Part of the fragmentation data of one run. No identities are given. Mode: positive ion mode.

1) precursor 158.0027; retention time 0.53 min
# big peaks, 30-100%
97.008 / 106.992 / 125.003
# mid-size peaks, 5-30%
78.998
# small peaks, 0-5%
111.969 / 158.003

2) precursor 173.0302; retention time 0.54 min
# big peaks, 30-100%
122.019 / 132.004 / 150.014
# mid-size peaks, 5-30%
99.004 / 149.940
# small peaks, 0-5%
90.904 / 97.008 / 100.113 / 104.009 / 131.930

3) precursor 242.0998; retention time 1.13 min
# big peaks, 30-100%
242.099
# small peaks, 0-5%
136.075 / 150.091 / 168.102 / 180.102 / 182.080 / 182.117 / 196.134 / 201.072 / 206.081 / 210.075 / 210.112 / 224.091 / 224.128

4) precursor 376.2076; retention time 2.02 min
# big peaks, 30-100%
110.060 / 125.060 / 194.081 / 242.150 / 267.088 / 268.118 / 295.081 / 313.093 / 317.172 / 318.156 / 323.076 / 323.113 / 341.087 / 344.184

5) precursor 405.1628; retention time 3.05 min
# big peaks, 30-100%
152.071 / 170.081 / 180.066 / 286.104 / 295.130 / 306.106 / 324.115 / 352.112 / 355.150 / 359.120 / 370.120 / 387.108 / 387.158 / 388.144

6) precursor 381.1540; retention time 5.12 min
# big peaks, 30-100%
215.107 / 229.122 / 243.101 / 257.117 / 285.113 / 299.128 / 303.125 / 317.139 / 321.140 / 331.122 / 335.151 / 345.134 / 349.138 / 363.145

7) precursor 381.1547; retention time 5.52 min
# big peaks, 30-100%
201.091 / 215.106 / 229.122 / 243.101 / 257.117 / 285.112 / 289.109 / 303.124 / 317.139 / 331.119 / 345.133 / 349.136 / 363.146 / 381.160

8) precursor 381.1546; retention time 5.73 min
# big peaks, 30-100%
201.091 / 215.107 / 229.122 / 243.101 / 257.117 / 275.128 / 285.112 / 303.123 / 317.139 / 321.136 / 331.119 / 349.131 / 363.144 / 381.158

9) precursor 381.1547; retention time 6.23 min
# big peaks, 30-100%
201.091 / 215.107 / 229.122 / 243.101 / 257.118 / 261.112 / 271.097 / 275.128 / 285.113 / 303.123 / 331.119 / 349.132 / 363.144 / 381.152

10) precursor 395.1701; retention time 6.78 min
# big peaks, 30-100%
215.107 / 229.122 / 239.107 / 243.102 / 257.117 / 271.133 / 285.113 / 299.128 / 303.123 / 317.138 / 345.133 / 363.145 / 377.156 / 395.174

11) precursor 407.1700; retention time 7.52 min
# big peaks, 30-100%
227.107 / 241.123 / 255.102 / 269.118 / 283.133 / 287.128 / 301.143 / 311.128 / 315.123 / 329.139 / 329.175 / 347.150 / 375.142 / 407.169

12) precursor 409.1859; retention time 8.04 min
# big peaks, 30-100%
211.112 / 215.107 / 229.122 / 239.107 / 243.101 / 253.124 / 257.118 / 271.133 / 299.128 / 313.143 / 317.139 / 331.154 / 359.149 / 377.161

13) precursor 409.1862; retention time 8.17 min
# big peaks, 30-100%
211.112 / 215.107 / 229.122 / 239.107 / 243.138 / 257.117 / 271.133 / 289.144 / 299.128 / 317.139 / 331.154 / 345.133 / 359.148 / 377.160

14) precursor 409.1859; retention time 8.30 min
# big peaks, 30-100%
215.107 / 225.127 / 229.122 / 239.107 / 243.138 / 253.123 / 257.117 / 271.133 / 299.128 / 317.139 / 331.154 / 359.149 / 377.160 / 409.191

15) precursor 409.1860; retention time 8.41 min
# big peaks, 30-100%
211.112 / 215.107 / 229.123 / 239.107 / 243.138 / 257.117 / 271.133 / 285.113 / 289.144 / 299.128 / 317.139 / 331.154 / 377.159 / 409.192

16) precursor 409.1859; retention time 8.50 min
# big peaks, 30-100%
211.112 / 215.107 / 229.123 / 239.108 / 257.117 / 271.133 / 285.112 / 289.144 / 299.128 / 317.138 / 331.154 / 359.149 / 377.159 / 409.192

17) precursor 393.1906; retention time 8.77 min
# big peaks, 30-100%
213.127 / 227.107 / 241.122 / 255.138 / 273.113 / 273.149 / 283.133 / 297.149 / 301.143 / 315.159 / 319.154 / 333.170 / 343.154 / 361.165

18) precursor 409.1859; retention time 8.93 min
# big peaks, 30-100%
131.086 / 215.107 / 219.102 / 229.122 / 239.107 / 243.137 / 257.117 / 271.133 / 285.112 / 289.144 / 299.128 / 317.138 / 331.154 / 377.158

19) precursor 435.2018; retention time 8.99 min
# big peaks, 30-100%
255.138 / 269.154 / 283.133 / 297.149 / 315.159 / 325.143 / 343.154 / 357.169 / 375.182 / 403.178 / 435.207
# mid-size peaks, 5-30%
237.129 / 269.117 / 385.164

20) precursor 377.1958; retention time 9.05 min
# big peaks, 30-100%
211.112 / 225.127 / 239.106 / 239.143 / 257.117 / 281.153 / 285.112 / 285.148 / 299.164 / 317.175 / 327.159 / 345.172 / 359.185 / 377.200

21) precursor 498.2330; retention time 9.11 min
# big peaks, 30-100%
283.133 / 297.112 / 301.144 / 311.128 / 329.139 / 343.154 / 357.133 / 371.148 / 389.157 / 403.172 / 417.148 / 421.184 / 431.168 / 449.175

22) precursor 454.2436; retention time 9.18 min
# big peaks, 30-100%
184.073 / 267.138 / 285.149 / 299.164 / 313.143 / 327.159 / 345.133 / 345.170 / 359.185 / 373.164 / 377.156 / 387.180 / 405.152 / 405.192

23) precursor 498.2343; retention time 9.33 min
# big peaks, 30-100%
184.074 / 269.118 / 311.128 / 329.139 / 339.159 / 357.133 / 371.147 / 371.189 / 389.157 / 399.184 / 403.172 / 417.148 / 421.184 / 449.174

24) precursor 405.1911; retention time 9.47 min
# big peaks, 30-100%
211.112 / 225.092 / 225.128 / 253.123 / 267.138 / 271.133 / 285.149 / 295.133 / 313.144 / 327.160 / 328.015 / 345.171 / 373.166 / 405.189

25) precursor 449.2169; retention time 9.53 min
# big peaks, 30-100%
105.070 / 133.101 / 157.102 / 237.127 / 251.144 / 279.138 / 283.133 / 297.149 / 311.164 / 339.159 / 357.170 / 371.187 / 399.179 / 417.192

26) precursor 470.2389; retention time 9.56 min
# big peaks, 30-100%
184.074 / 241.123 / 255.139 / 283.134 / 301.144 / 311.128 / 329.139 / 343.154 / 361.165 / 371.146 / 389.157 / 393.193 / 403.171 / 421.183

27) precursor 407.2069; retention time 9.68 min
# big peaks, 30-100%
213.127 / 237.127 / 241.123 / 255.138 / 269.154 / 273.149 / 283.133 / 297.149 / 315.159 / 329.175 / 347.186 / 357.170 / 375.180 / 407.211

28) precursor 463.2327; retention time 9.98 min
# big peaks, 30-100%
93.070 / 95.086 / 105.070 / 107.086 / 109.102 / 119.086 / 133.101 / 145.101 / 161.096 / 171.117 / 229.122 / 293.154 / 353.175 / 431.205

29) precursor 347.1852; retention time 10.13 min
# big peaks, 30-100%
227.143 / 255.138 / 269.154 / 287.164 / 315.159 / 347.184
# mid-size peaks, 5-30%
171.117 / 185.133 / 199.148 / 209.133 / 213.127 / 273.148 / 283.133 / 329.212

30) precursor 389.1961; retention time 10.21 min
# big peaks, 30-100%
159.117 / 209.133 / 223.148 / 237.127 / 255.139 / 269.154 / 279.139 / 297.149 / 311.165 / 325.144 / 329.175 / 357.169 / 357.207 / 389.193

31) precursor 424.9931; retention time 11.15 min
# big peaks, 30-100%
424.994
# mid-size peaks, 5-30%
81.070 / 95.050 / 95.086 / 105.070 / 107.086 / 109.102 / 119.086 / 121.101 / 145.101 / 161.133 / 173.133 / 263.140
# small peaks, 0-5%
267.174

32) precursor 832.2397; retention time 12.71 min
# big peaks, 30-100%
91.058 / 167.056 / 239.095 / 285.010 / 299.062 / 355.070 / 359.028
# mid-size peaks, 5-30%
149.045 / 221.084 / 225.044 / 268.979 / 281.052 / 344.977 / 373.082

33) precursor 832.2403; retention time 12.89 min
# big peaks, 30-100%
91.058 / 167.055 / 239.095 / 285.010 / 299.062 / 355.070 / 359.029
# mid-size peaks, 5-30%
149.045 / 221.084 / 225.043 / 268.978 / 281.051 / 344.977 / 373.080

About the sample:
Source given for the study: environmental samples
MS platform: Q Exactive
Study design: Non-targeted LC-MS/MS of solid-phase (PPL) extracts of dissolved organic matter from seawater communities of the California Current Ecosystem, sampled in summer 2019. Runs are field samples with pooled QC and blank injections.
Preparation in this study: Seawater dissolved organic matter extracted on PPL solid-phase cartridges; non-targeted LC-MS/MS on a Q Exactive.
Extract: PPL solid-phase extraction
Setting: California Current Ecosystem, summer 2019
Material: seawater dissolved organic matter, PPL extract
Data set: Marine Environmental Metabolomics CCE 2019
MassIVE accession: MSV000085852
